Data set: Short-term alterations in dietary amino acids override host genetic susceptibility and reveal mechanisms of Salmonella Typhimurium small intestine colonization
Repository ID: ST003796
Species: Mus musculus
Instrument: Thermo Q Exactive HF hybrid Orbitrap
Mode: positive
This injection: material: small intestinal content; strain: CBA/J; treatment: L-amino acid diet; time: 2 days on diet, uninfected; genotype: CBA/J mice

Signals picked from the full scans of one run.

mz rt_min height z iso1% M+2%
151.0966 1.99 2.2e6 - - -
168.1231 1.99 7.3e5 - - -
595.3503 2.00 3.1e5 - - -
550.3409 2.01 2.4e6 - - -
628.4054 2.01 6.6e5 - - -
79.0215 2.02 2.1e6 - - -
298.0968 2.02 4.2e5 - - -
74.0964 2.03 3.4e6 - - -
200.0918 2.03 4.0e5 1 12 -
456.1688 2.03 3.9e5 - - -
551.3443 2.04 7.1e5 - - -
400.2694 2.05 3.4e5 - - -
234.0972 2.05 2.8e5 - - -
529.2942 2.06 4.1e5 - - -
121.0396 2.08 2.8e5 - - -
139.0503 2.09 2.8e5 - - -
520.2704 2.10 6.1e5 - - -
534.3095 2.10 1.0e6 1 29 6
516.3006 2.10 6.6e5 1 22 -
648.3741 2.10 5.6e5 1 40 -
543.3463 2.10 2.8e5 1 28 -
499.2919 2.12 1.5e6 1 12 4
337.1393 2.14 7.1e5 - - -
513.2996 2.14 3.3e6 1 30 -
536.3253 2.14 4.2e5 - - -
92.0372 2.15 7.5e5 - - -
202.1802 2.17 3.3e5 1 13 -
122.0964 2.17 9.1e5 - - -
315.1549 2.18 3.9e5 1 16 -
147.0441 2.19 7.6e5 1 10 -
222.0762 2.19 4.3e5 1 14 -
528.2804 2.20 3.7e5 - - -
524.3712 2.20 1.4e6 1 31 -
92.0372 2.20 7.4e5 - - -
520.3398 2.20 7.1e5 - - -
522.3555 2.20 4.2e5 1 29 -
220.1180 2.20 1.1e6 1 9 -
559.3628 2.20 4.3e5 1 41 10
577.3735 2.21 4.8e5 1 33 -
494.2570 2.21 3.7e5 - - -
997.5850 2.21 3.4e5 1 49 -
402.2850 2.22 1.3e6 1 21 4
340.2594 2.22 4.3e5 1 20 -
594.3998 2.22 3.1e5 1 44 -
92.0372 2.23 7.2e5 - - -
514.2656 2.23 7.0e5 - - -
102.1278 2.24 1.0e6 - - -
215.1392 2.24 3.4e5 1 14 -
633.3565 2.25 2.9e5 1 48 -
498.2333 2.26 3.5e5 1 28 -
591.3177 2.26 1.2e6 - - -
102.1278 2.26 1.1e6 1 8 -
522.2860 2.27 8.0e5 1 34 5
92.0372 2.27 7.5e5 - - -
556.2574 2.27 1.9e6 1 28 5
545.3617 2.27 5.1e5 - - -
102.1278 2.29 1.1e6 - - -
592.3211 2.30 4.4e5 - - -
226.1802 2.32 3.9e5 - - -
500.3573 2.32 3.3e5 - - -
139.0502 2.32 1.4e6 - - -
502.2997 2.33 1.6e6 1 30 7
484.2892 2.33 4.7e5 - - -
561.3369 2.35 5.3e5 1 38 -
517.3535 2.35 3.7e5 - - -
238.1073 2.36 1.1e6 1 16 -
140.0535 2.36 9.6e5 - - -
517.3124 2.37 4.0e5 - - -
544.3410 2.37 2.8e5 - - -
502.3101 2.37 1.6e6 - - -
499.3198 2.37 2.8e5 - - -
102.1280 2.37 7.4e5 - - -
329.1705 2.37 2.8e5 - - -
497.2761 2.38 2.2e6 - - -
520.3296 2.38 4.8e5 1 30 -
498.2684 2.38 3.7e5 1 31 -
92.0372 2.39 7.9e5 - - -
995.5689 2.39 7.6e5 1 64 -
999.6003 2.39 2.8e6 1 61 21
638.3467 2.39 7.9e5 1 35 -
498.2788 2.39 3.4e5 - - -
129.3305 2.39 3.3e5 - - -
519.3263 2.40 2.1e6 - - -
102.1278 2.40 9.1e5 - - -
466.2893 2.40 6.1e5 - - -
285.1807 2.40 2.9e5 - - -
301.1181 2.40 1.7e6 1 19 -
121.0396 2.40 7.6e5 - - -
652.3258 2.40 2.9e5 - - -
151.0754 2.41 8.2e5 - - -
418.1428 2.41 3.4e5 - - -
126.0219 2.41 3.2e5 - - -
580.3512 2.41 1.9e6 - - -
650.3895 2.41 6.8e5 - - -
303.1338 2.41 3.2e5 1 25 -
516.2891 2.41 3.0e5 - - -
1013.5793 2.43 1.1e6 1 69 21
519.3367 2.43 2.3e6 - - -
515.2868 2.43 1.6e6 - - -
246.1601 2.43 1.1e6 - - -
573.3568 2.43 4.1e5 - - -
621.2651 2.44 1.2e6 1 32 9
151.0754 2.44 1.1e6 - - -
102.1278 2.44 8.3e5 - - -
1030.6060 2.44 4.0e5 - - -
92.0372 2.44 7.3e5 - - -
982.5186 2.45 4.5e5 1 68 24
581.3547 2.46 5.9e5 - - -
502.2548 2.48 2.3e6 - - -
151.0754 2.48 1.5e6 - - -
482.2146 2.48 6.4e5 - - -
191.1066 2.48 4.8e5 1 13 -
289.1797 2.48 3.9e5 - - -
480.2779 2.49 6.8e5 - - -
125.0601 2.49 3.2e5 - - -
503.2569 2.49 3.3e5 - - -
527.2598 2.50 7.0e5 - - -
305.1746 2.50 3.9e5 1 25 -
505.2043 2.51 5.9e5 1 30 -
556.3301 2.51 5.6e5 - - -
500.2273 2.51 3.5e5 - - -
277.1182 2.51 3.3e5 - - -
542.2415 2.51 3.0e5 1 42 29
151.0754 2.52 1.3e6 - - -
138.0662 2.52 9.6e5 - - -
528.2801 2.52 7.6e5 - - -
478.2621 2.52 4.3e5 - - -
443.3228 2.52 4.1e5 1 23 -
316.2117 2.52 3.0e5 - - -
566.3357 2.53 4.1e5 - - -
151.0754 2.55 9.9e5 - - -
138.0662 2.55 8.6e5 1 9 -
92.0372 2.55 8.2e5 - - -
151.0754 2.57 6.8e5 - - -
450.2670 2.57 3.4e5 - - -
504.3182 2.58 9.2e5 - - -
102.1278 2.59 6.2e5 - - -
503.3147 2.61 3.4e6 - - -
546.3202 2.61 2.9e5 1 29 -
138.0662 2.62 9.3e5 - - -
102.1278 2.63 6.6e5 - - -
176.0740 2.63 5.1e5 - - -
371.1270 2.66 3.5e5 1 17 -
92.0372 2.67 8.1e5 - - -
100.1122 2.67 5.2e5 1 8 -
486.2880 2.68 3.8e5 - - -
331.1651 2.69 2.8e5 1 23 -
559.3410 2.71 5.8e5 - - -
212.1758 2.71 2.8e5 - - -
555.3097 2.71 7.6e5 1 34 5
346.2223 2.72 4.1e5 - - -
204.1231 2.73 6.3e5 - - -
536.2651 2.74 1.2e6 - - -
337.1392 2.74 1.0e6 - - -
483.3429 2.75 4.3e5 - - -
315.1914 2.76 5.5e5 - - -
246.1700 2.76 5.4e5 - - -
466.3163 2.77 7.4e5 1 30 -
102.1278 2.77 6.5e5 - - -
97.0762 2.77 3.5e5 - - -
1027.5588 2.78 3.7e5 1 51 -
468.1990 2.79 2.8e5 - - -
177.0911 2.80 6.1e5 1 14 -
513.2443 2.80 5.3e5 - - -
97.0762 2.80 5.0e5 - - -
514.2651 2.81 8.4e5 - - -
537.2686 2.81 3.4e5 - - -
491.1886 2.82 1.5e6 - - -
301.1182 2.83 9.7e5 1 18 -
630.4209 2.83 5.3e5 1 40 -
303.1338 2.83 3.0e5 - - -
390.2120 2.84 4.9e5 - - -
492.1922 2.85 4.1e5 - - -
553.2940 2.86 7.8e5 1 29 -
97.0762 2.87 5.7e5 1 7 -
344.2066 2.87 5.6e5 1 20 -
116.0705 2.87 5.3e5 - - -
162.0761 2.87 4.0e5 - - -
329.1705 2.87 5.3e5 - - -
599.3548 2.88 3.4e5 - - -
494.2843 2.90 2.0e6 - - -
666.3845 2.91 3.8e5 - - -
102.1278 2.91 7.1e5 - - -
116.0705 2.91 5.3e5 1 7 -
495.2875 2.94 3.4e5 - - -
582.3283 2.94 1.4e6 - - -
302.1960 2.95 1.3e6 1 19 -
504.2071 2.95 6.1e5 - - -
534.3036 2.96 2.8e5 - - -
583.3320 2.97 5.1e5 - - -
344.2542 2.97 4.7e5 - - -
534.3518 2.98 3.0e5 - - -
83.0608 2.99 7.3e5 - - -
468.2494 2.99 3.3e5 - - -
222.0795 3.00 2.8e5 - - -
534.3521 3.01 4.6e5 - - -
74.0964 3.03 2.2e6 - - -
126.0219 3.03 1.3e6 - - -
533.3695 3.03 4.4e5 - - -
533.2742 3.04 4.2e5 - - -
